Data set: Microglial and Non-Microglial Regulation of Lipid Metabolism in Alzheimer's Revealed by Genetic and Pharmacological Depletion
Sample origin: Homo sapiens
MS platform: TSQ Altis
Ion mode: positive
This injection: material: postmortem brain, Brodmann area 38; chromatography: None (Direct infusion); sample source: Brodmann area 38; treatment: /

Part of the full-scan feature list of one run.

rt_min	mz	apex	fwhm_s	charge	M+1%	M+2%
5.13	922.7	2.7e5	298	1	81	-
5.13	725.9	2.7e5	6	-	-	-
5.14	777.3	5.0e5	280	-	-	-
5.14	733.5	3.5e5	18	-	-	-
5.14	852.7	3.3e5	14	-	-	-
5.14	870.6	3.1e5	290	-	-	-
5.14	620.8	2.9e5	7	-	-	-
5.14	928.6	2.6e5	9	-	-	-
5.16	723.0	4.0e5	11	-	-	-
5.16	689.0	3.5e5	280	-	-	-
5.16	837.9	3.3e5	13	-	-	-
5.16	629.4	3.0e5	266	-	-	-
5.16	663.6	2.8e5	8	-	-	-
5.17	671.3	3.0e5	21	-	-	-
5.17	900.9	2.6e5	270	-	-	-
5.18	678.9	5.0e5	9	-	-	-
5.18	868.7	2.9e5	272	-	-	-
5.18	665.4	2.8e5	10	-	-	-
5.18	879.0	2.7e5	15	-	-	-
5.20	779.9	6.7e5	11	-	-	-
5.20	756.1	4.3e5	3	-	-	-
5.20	698.4	3.4e5	293	-	-	-
5.20	662.0	3.3e5	275	-	-	-
5.20	746.0	3.0e5	14	-	-	-
5.20	640.4	2.9e5	262	-	-	-
5.20	664.1	2.9e5	10	-	-	-
5.20	827.2	2.8e5	8	-	-	-
5.21	647.7	3.3e5	21	-	-	-
5.21	860.3	3.1e5	6	-	-	-
5.21	685.0	2.7e5	256	-	-	-
5.21	630.2	2.7e5	19	-	-	-
5.21	618.0	2.6e5	15	-	-	-
5.22	727.4	3.1e5	277	-	-	-
5.22	886.7	3.0e5	11	-	-	-
5.22	633.9	3.0e5	14	-	-	-
5.22	657.1	2.8e5	16	-	-	-
5.24	746.8	4.4e5	6	-	-	-
5.24	751.7	3.6e5	13	-	-	-
5.24	864.1	2.8e5	267	-	-	-
5.25	749.7	4.1e5	21	-	-	-
5.25	669.9	4.0e5	7	-	-	-
5.25	804.3	3.6e5	6	-	-	-
5.25	720.7	3.6e5	10	-	-	-
5.25	838.5	3.5e5	6	-	-	-
5.25	672.8	3.5e5	10	-	-	-
5.25	653.7	3.4e5	13	-	-	-
5.25	617.2	2.9e5	24	-	-	-
5.25	623.1	2.8e5	278	-	-	-
5.25	908.8	2.7e5	8	-	-	-
5.26	609.3	3.9e5	37	-	-	-
5.26	654.8	3.5e5	18	-	-	-
5.26	629.8	3.3e5	27	-	-	-
5.26	678.0	3.2e5	261	-	-	-
5.26	962.0	2.9e5	17	-	-	-
5.26	606.1	2.9e5	10	-	-	-
5.26	601.5	2.7e5	10	-	-	-
5.26	993.3	2.6e5	7	-	-	-
5.26	659.1	2.6e5	23	-	-	-
5.28	835.0	3.4e5	6	-	-	-
5.28	975.0	2.8e5	40	1	76	-
5.28	640.9	2.6e5	18	-	-	-
5.29	778.9	4.4e5	9	-	-	-
5.29	676.5	3.5e5	15	-	-	-
5.29	625.9	3.4e5	16	-	-	-
5.29	703.2	3.2e5	299	-	-	-
5.29	876.6	2.7e5	18	-	-	-
5.29	604.3	2.7e5	6	-	-	-
5.30	711.0	5.1e5	5	-	-	-
5.30	665.0	3.1e5	9	-	-	-
5.30	612.4	2.8e5	23	-	-	-
5.30	857.3	2.6e5	12	-	-	-
5.32	748.0	3.3e5	4	-	-	-
5.32	909.3	2.7e5	7	-	-	-
5.32	718.0	2.7e5	27	-	-	-
5.32	659.7	2.6e5	6	-	-	-
5.33	828.6	3.6e5	60	-	-	-
5.33	601.2	3.6e5	32	-	-	-
5.33	704.6	3.5e5	22	-	-	-
5.33	629.3	3.3e5	22	-	-	-
5.33	871.6	3.2e5	38	1	76	-
5.33	638.5	3.0e5	26	-	-	-
5.33	662.5	3.0e5	14	-	-	-
5.33	882.7	2.7e5	10	-	-	-
5.33	879.4	2.6e5	27	-	-	-
5.34	862.6	3.4e5	21	-	-	-
5.34	826.8	3.2e5	9	-	-	-
5.34	608.1	3.1e5	47	-	-	-
5.36	826.4	3.8e5	266	-	-	-
5.36	625.5	3.7e5	271	-	-	-
5.36	900.1	2.9e5	6	-	-	-
5.36	717.4	2.7e5	62	-	-	-
5.37	709.1	4.2e5	33	-	-	-
5.37	743.8	3.6e5	14	-	-	-
5.37	899.6	3.5e5	27	-	-	-
5.37	829.8	3.1e5	10	-	-	-
5.37	884.6	2.9e5	301	-	-	-
5.37	611.9	2.8e5	4	-	-	-
5.37	663.2	2.8e5	30	-	-	-
5.38	609.8	3.1e5	12	-	-	-
5.38	633.5	3.0e5	62	-	-	-
5.40	637.3	3.5e5	17	-	-	-
5.40	909.6	2.7e5	28	-	-	-
5.41	724.3	6.0e5	12	-	-	-
5.41	823.6	3.5e5	15	-	-	-
5.41	605.5	3.3e5	26	-	-	-
5.41	809.2	3.2e5	10	-	-	-
5.41	962.9	3.0e5	24	-	-	-
5.41	636.5	3.0e5	266	-	-	-
5.41	843.1	2.8e5	6	-	-	-
5.42	660.0	3.3e5	5	-	-	-
5.42	837.8	2.7e5	10	-	-	-
5.42	897.7	2.6e5	13	-	-	-
5.44	708.5	5.3e5	278	-	-	-
5.44	779.1	4.2e5	3	-	-	-
5.44	854.8	3.7e5	6	-	-	-
5.44	702.5	3.0e5	14	-	-	-
5.44	642.7	2.6e5	11	-	-	-
5.45	848.1	4.6e5	2	-	-	-
5.45	713.7	3.9e5	13	-	-	-
5.45	662.1	3.1e5	7	-	-	-
5.45	863.5	2.7e5	298	-	-	-
5.46	753.3	7.1e5	7	-	-	-
5.46	700.2	3.4e5	18	-	-	-
5.46	726.8	3.1e5	6	-	-	-
5.46	963.8	2.8e5	47	-	-	-
5.46	978.7	2.6e5	22	1	98	-
5.48	747.9	4.0e5	13	-	-	-
5.48	928.9	3.5e5	36	-	-	-
5.48	859.4	3.2e5	35	-	-	-
5.48	861.2	3.1e5	20	-	-	-
5.48	660.6	3.0e5	22	-	-	-
5.48	650.5	2.6e5	23	-	-	-
5.49	803.8	5.8e5	6	-	-	-
5.49	748.4	4.2e5	33	-	-	-
5.49	707.0	2.9e5	10	-	-	-
5.49	631.8	2.8e5	6	-	-	-
5.49	910.6	2.7e5	63	-	-	-
5.50	751.5	3.9e5	47	-	-	-
5.50	719.3	3.1e5	34	-	-	-
5.50	687.5	3.1e5	25	-	-	-
5.52	749.2	4.2e5	42	-	-	-
5.52	692.8	3.9e5	9	-	-	-
5.53	674.2	4.7e5	34	-	-	-
5.53	853.7	3.1e5	6	-	-	-
5.53	903.2	2.9e5	14	-	-	-
5.53	962.5	2.8e5	9	1	66	-
5.53	612.8	2.6e5	10	-	-	-
5.54	750.3	4.1e5	29	-	-	-
5.54	649.0	3.2e5	17	-	-	-
5.54	943.9	3.1e5	31	-	-	-
5.54	921.5	2.8e5	23	-	-	-
5.54	646.6	2.6e5	16	-	-	-
5.56	651.4	6.2e5	302	-	-	-
5.56	692.1	3.9e5	11	-	-	-
5.56	605.2	3.4e5	18	-	-	-
5.56	728.9	3.2e5	8	-	-	-
5.56	745.7	3.1e5	42	-	-	-
5.56	686.7	3.0e5	47	-	-	-
5.56	871.9	2.7e5	13	-	-	-
5.57	722.7	3.6e5	9	-	-	-
5.57	616.6	3.5e5	26	-	-	-
5.57	715.6	3.4e5	21	-	-	-
5.57	719.9	2.8e5	7	-	-	-
5.57	645.8	2.6e5	7	-	-	-
5.58	734.3	5.1e5	6	-	-	-
5.58	645.1	2.9e5	5	-	-	-
5.58	729.3	2.7e5	19	-	-	-
5.58	904.4	2.7e5	37	-	-	-
5.58	660.2	2.6e5	12	-	-	-
5.60	755.0	4.7e5	13	-	-	-
5.60	801.8	4.5e5	7	-	-	-
5.60	672.8	3.6e5	29	-	-	-
5.60	621.2	3.5e5	32	-	-	-
5.60	609.2	3.5e5	41	-	-	-
5.60	851.9	3.5e5	11	-	-	-
5.60	901.5	3.2e5	15	-	-	-
5.60	858.6	3.2e5	31	-	-	-
5.60	643.4	3.0e5	6	-	-	-
5.60	980.7	2.8e5	47	-	-	-
5.61	653.4	5.0e5	14	-	-	-
5.61	806.6	4.4e5	28	-	-	-
5.61	634.6	2.9e5	35	-	-	-
5.62	661.1	3.4e5	14	-	-	-
5.62	727.2	3.2e5	10	-	-	-
5.62	823.7	3.1e5	19	-	-	-
5.62	880.7	2.8e5	26	-	-	-
5.62	706.5	2.7e5	14	-	-	-
5.62	614.7	2.7e5	32	-	-	-
5.64	724.2	6.0e5	10	1	70	-
5.64	730.8	4.0e5	30	-	-	-
5.64	715.3	2.9e5	11	-	-	-
5.64	642.1	2.9e5	40	-	-	-
5.64	949.4	2.9e5	22	-	-	-
5.64	962.7	2.9e5	6	-	-	-
5.65	666.5	3.5e5	34	-	-	-
5.65	632.5	3.5e5	67	-	-	-
5.65	842.9	3.1e5	14	-	-	-
5.65	860.0	2.8e5	13	-	-	-
5.65	630.6	2.6e5	14	-	-	-
5.65	658.0	2.6e5	12	-	-	-
